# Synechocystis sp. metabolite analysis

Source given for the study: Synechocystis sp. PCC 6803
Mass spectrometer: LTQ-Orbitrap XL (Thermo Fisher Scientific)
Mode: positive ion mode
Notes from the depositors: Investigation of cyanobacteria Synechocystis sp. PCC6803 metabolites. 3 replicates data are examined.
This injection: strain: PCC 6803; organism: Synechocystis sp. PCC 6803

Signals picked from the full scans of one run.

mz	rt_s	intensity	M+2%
536.9064	860	1.4e5	-
307.9334	860	1.2e5	-
736.7769	860	1.1e5	-
1125.6366	860	8.0e4	-
707.8578	863	1.9e5	-
452.9449	863	1.6e5	-
914.8491	863	1.6e5	-
898.8749	863	1.5e5	-
486.8909	863	1.5e5	-
582.8697	863	1.4e5	-
470.9170	863	1.2e5	-
709.8561	863	1.2e5	-
693.8816	863	1.0e5	-
554.8783	863	1.0e5	-
916.8472	863	1.0e5	-
291.9595	863	8.9e4	-
1082.4610	863	8.5e4	-
713.9491	863	8.5e4	-
940.8743	863	7.4e4	-
805.8352	863	6.8e4	-
550.9218	863	6.7e4	-
659.9357	863	5.4e4	-
936.9145	863	5.0e4	-
900.8728	863	4.6e4	-
1868.4571	863	3.5e4	-
876.8930	866	2.1e5	-
948.0348	866	2.0e5	-
854.9113	866	2.0e5	-
578.0161	866	1.7e5	-
892.8680	866	1.5e5	-
675.9099	866	1.5e5	-
802.9788	866	1.4e5	-
860.9195	866	1.3e5	-
566.8958	866	1.2e5	-
822.9633	866	1.2e5	-
878.8911	866	1.1e5	-
856.9088	866	1.1e5	-
970.0169	866	9.5e4	-
921.8973	866	8.9e4	-
1039.9204	866	8.6e4	-
621.9800	866	8.3e4	-
675.9932	866	7.9e4	-
1133.0441	866	7.7e4	-
1007.9728	866	7.6e4	-
1171.0000	866	7.3e4	-
1208.9561	866	7.0e4	-
930.8223	866	6.9e4	-
1003.9630	866	6.5e4	-
450.9333	866	6.2e4	-
562.0422	866	6.1e4	-
1149.0177	866	6.0e4	-
1024.9494	866	5.6e4	-
1155.0249	866	5.5e4	-
928.0506	866	4.9e4	-
898.9585	866	4.8e4	-
1172.9983	866	4.8e4	-
824.9617	866	4.8e4	-
1135.0428	866	3.6e4	-
192.0243	869	2.3e5	-
763.0255	869	2.3e5	25
556.0343	869	2.3e5	-
544.9139	869	2.1e5	-
540.0604	869	1.9e5	-
593.9903	869	1.8e5	-
910.0789	869	1.7e5	-
926.0529	869	1.7e5	-
785.0075	869	1.6e5	-
725.0695	869	1.5e5	-
964.0087	869	1.4e5	48
985.9908	869	1.3e5	-
584.0242	869	1.2e5	-
932.0607	869	9.4e4	-
1095.0879	869	9.3e4	-
512.9660	869	8.8e4	-
888.0972	869	7.0e4	-
1117.0696	869	6.9e4	-
872.1227	869	6.3e4	-
894.1051	869	6.3e4	-
639.9520	869	6.2e4	-
747.0516	869	5.9e4	-
361.0591	869	5.6e4	-
929.0554	869	5.4e4	-
320.9442	869	5.2e4	-
933.3901	869	5.0e4	-
1025.3926	869	4.4e4	-
295.1135	872	2.4e5	-
506.9579	872	1.4e5	-
741.0438	872	1.3e5	-
186.0163	872	8.6e4	-
1248.7489	872	6.6e4	-
333.0693	872	6.4e4	-
691.9672	872	6.0e4	-
912.0772	872	5.2e4	-
223.9666	872	4.7e4	-
198.7947	872	4.5e4	-
595.9884	872	4.4e4	-
333.0604	872	3.7e4	-
273.1362	876	2.2e5	-
601.9719	876	1.2e5	-
922.3990	876	1.1e5	-
490.9841	876	1.0e5	-
617.9461	876	1.0e5	-
361.9029	876	8.7e4	-
339.0774	876	8.5e4	-
307.0956	876	8.3e4	-
729.9232	876	7.5e4	-
518.1712	876	7.4e4	-
546.9121	876	6.6e4	-
913.9111	876	6.4e4	-
223.9675	876	6.0e4	-
399.0150	876	5.9e4	-
223.9777	876	5.7e4	-
223.9759	876	5.6e4	-
379.0319	876	5.2e4	-
433.9640	876	4.7e4	-
952.8876	876	3.5e4	-
175.1077	879	2.3e5	-
528.9399	879	1.5e5	-
305.9750	879	1.1e5	-
478.9422	879	7.4e4	-
751.9052	879	6.6e4	-
789.8610	879	5.4e4	-
213.0635	879	4.4e4	-
1127.4715	882	1.1e5	-
604.8518	882	6.7e4	-
327.9568	882	6.3e4	-
570.8522	882	5.4e4	-
467.0575	882	3.9e4	-
343.9308	886	2.4e5	-
313.9414	886	2.1e5	-
397.9027	886	2.1e5	-
245.1149	886	2.0e5	-
277.1393	886	1.9e5	-
581.7995	886	1.9e5	-
513.8120	886	1.8e5	-
229.9801	886	1.6e5	-
397.8606	886	1.5e5	-
331.9134	886	1.3e5	-
620.8677	886	1.0e5	-
597.7736	886	1.0e5	-
431.8487	886	9.2e4	-
499.8361	886	9.2e4	-
652.8158	886	8.7e4	-
720.8029	886	7.8e4	-
515.8100	886	6.8e4	-
465.8480	886	6.6e4	-
704.8290	886	6.4e4	-
549.8515	886	5.8e4	-
638.8395	886	5.7e4	-
599.7715	886	5.6e4	-
465.8903	886	5.4e4	-
1126.6393	886	5.0e4	-
295.0091	886	4.7e4	-
330.9186	886	4.4e4	-
257.0532	886	4.2e4	-
346.8925	886	4.1e4	-
345.9288	886	3.3e4	-
331.0803	888	1.9e5	-
1018.3741	888	1.7e5	-
481.8641	888	1.7e5	-
565.8255	888	1.5e5	-
381.8867	888	1.4e5	-
665.7609	888	1.2e5	-
649.7870	888	1.1e5	-
848.3704	888	1.0e5	-
733.7483	888	8.5e4	-
749.7226	888	7.7e4	-
503.8040	888	6.9e4	-
583.7974	888	6.1e4	-
1002.4000	888	6.0e4	-
667.7588	888	5.8e4	-
381.9288	888	5.6e4	-
681.7348	888	5.5e4	-
365.9128	888	5.4e4	-
633.8130	888	5.0e4	-
481.8222	888	4.9e4	-
487.8301	888	4.6e4	-
483.8624	888	4.5e4	-
519.7780	888	4.4e4	-
567.8235	888	4.4e4	-
735.7462	888	4.1e4	-
571.7916	888	4.1e4	-
184.0273	891	1.8e5	-
243.9651	891	1.1e5	-
206.0093	891	8.4e4	-
464.7357	891	8.1e4	-
297.8948	891	6.9e4	-
381.8561	891	5.1e4	-
365.8823	891	4.9e4	-
281.9210	891	4.8e4	-
382.7724	891	4.6e4	-
587.7653	891	4.5e4	-
817.7100	891	4.4e4	-
980.4185	891	3.7e4	-
859.2856	891	3.4e4	-
610.7186	893	1.8e5	-
360.8326	893	1.8e5	-
542.7312	893	1.7e5	-
376.8065	893	1.2e5	-
694.6800	893	1.2e5	-
